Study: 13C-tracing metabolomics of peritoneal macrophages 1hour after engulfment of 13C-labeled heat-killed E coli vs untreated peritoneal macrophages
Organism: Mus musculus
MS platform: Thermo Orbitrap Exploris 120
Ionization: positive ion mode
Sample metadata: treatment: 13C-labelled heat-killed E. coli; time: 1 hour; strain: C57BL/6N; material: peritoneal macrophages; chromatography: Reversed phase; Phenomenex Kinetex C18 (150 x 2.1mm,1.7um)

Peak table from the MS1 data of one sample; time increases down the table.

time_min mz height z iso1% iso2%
2.17 140.082 4.5e5 - - -
2.17 795.610 2.9e5 - - -
2.17 459.437 2.3e5 - - -
2.17 103.087 1.9e5 - - -
2.17 138.103 1.6e5 - - -
2.17 95.061 1.1e5 - - -
2.17 668.495 9.8e4 - - -
2.17 544.406 9.8e4 - - -
2.17 457.431 9.2e4 - - -
2.17 798.600 8.4e4 - - -
2.17 66.822 7.8e4 - - -
2.17 194.140 7.8e4 - - -
2.17 243.211 7.6e4 - - -
2.17 66.271 7.0e4 - - -
2.17 314.269 6.4e4 - - -
2.18 128.118 1.0e6 - - -
2.18 99.056 9.7e5 - - -
2.18 87.092 8.8e5 - - -
2.18 111.092 6.4e5 - - -
2.18 526.293 4.6e5 1 31 -
2.18 74.060 3.2e5 - - -
2.18 818.606 2.4e5 1 62 -
2.18 151.098 2.1e5 - - -
2.18 351.214 1.9e5 - - -
2.18 235.133 1.7e5 - - -
2.18 500.380 1.5e5 - - -
2.18 257.115 1.4e5 - - -
2.18 140.118 1.4e5 - - -
2.18 816.590 1.3e5 1 54 -
2.18 775.640 1.0e5 - - -
2.18 98.072 1.0e5 - - -
2.18 800.617 8.8e4 - - -
2.18 457.314 8.4e4 - - -
2.18 167.093 6.9e4 - - -
2.18 560.502 4.9e5 1 38 -
2.18 805.556 3.6e5 - - -
2.18 835.605 2.8e5 - - -
2.18 239.149 2.4e5 - - -
2.18 239.128 1.7e5 - - -
2.18 456.353 1.7e5 - - -
2.18 536.166 1.7e5 1 45 -
2.18 381.243 1.5e5 - - -
2.18 378.212 1.3e5 - - -
2.18 624.468 1.2e5 - - -
2.18 580.442 1.2e5 - - -
2.18 379.282 1.1e5 - - -
2.18 341.251 1.0e5 - - -
2.18 531.408 9.7e4 - - -
2.18 746.511 9.5e4 - - -
2.18 267.157 9.4e4 - - -
2.18 89.843 8.3e4 - - -
2.18 452.358 8.2e4 - - -
2.18 332.280 8.2e4 - - -
2.18 716.560 7.6e4 - - -
2.18 138.066 7.1e4 - - -
2.18 484.294 7.1e4 - - -
2.18 828.552 6.0e4 - - -
2.19 183.080 6.6e5 1 15 -
2.19 274.184 6.2e5 - - -
2.19 755.540 5.5e5 - - -
2.19 385.379 5.4e5 1 24 -
2.19 288.253 5.3e5 - - -
2.19 781.556 4.1e5 - - -
2.19 769.593 3.3e5 - - -
2.19 337.235 2.7e5 - - -
2.19 195.123 1.7e5 - - -
2.19 536.416 1.5e5 - - -
2.19 412.327 1.3e5 - - -
2.19 444.384 1.3e5 - - -
2.19 140.068 1.2e5 - - -
2.19 180.081 1.1e5 - - -
2.19 217.122 1.0e5 - - -
2.19 461.309 1.0e5 - - -
2.19 448.363 9.8e4 - - -
2.19 727.999 9.7e4 - - -
2.19 407.361 9.6e4 - - -
2.19 854.570 9.6e4 - - -
2.19 203.143 7.6e4 - - -
2.19 464.358 1.2e6 1 25 8
2.19 469.314 1.1e6 1 28 -
2.19 420.332 7.3e5 1 20 -
2.19 337.105 6.0e5 - - -
2.19 381.261 3.9e5 1 15 -
2.19 492.389 1.4e5 - - -
2.19 417.282 1.1e5 - - -
2.19 330.264 9.6e4 - - -
2.19 241.216 7.4e4 - - -
2.19 267.195 6.5e4 - - -
2.20 302.233 6.5e5 1 14 -
2.20 425.287 5.8e5 1 27 -
2.20 300.290 5.1e5 1 22 -
2.20 394.277 4.6e5 1 22 -
2.20 285.206 3.0e5 - - -
2.20 376.306 2.7e5 - - -
2.20 283.263 1.6e5 - - -
2.20 327.271 1.5e5 - - -
2.20 227.201 1.4e5 - - -
2.20 373.256 1.3e5 - - -
2.20 249.182 1.3e5 - - -
2.20 321.240 1.1e5 - - -
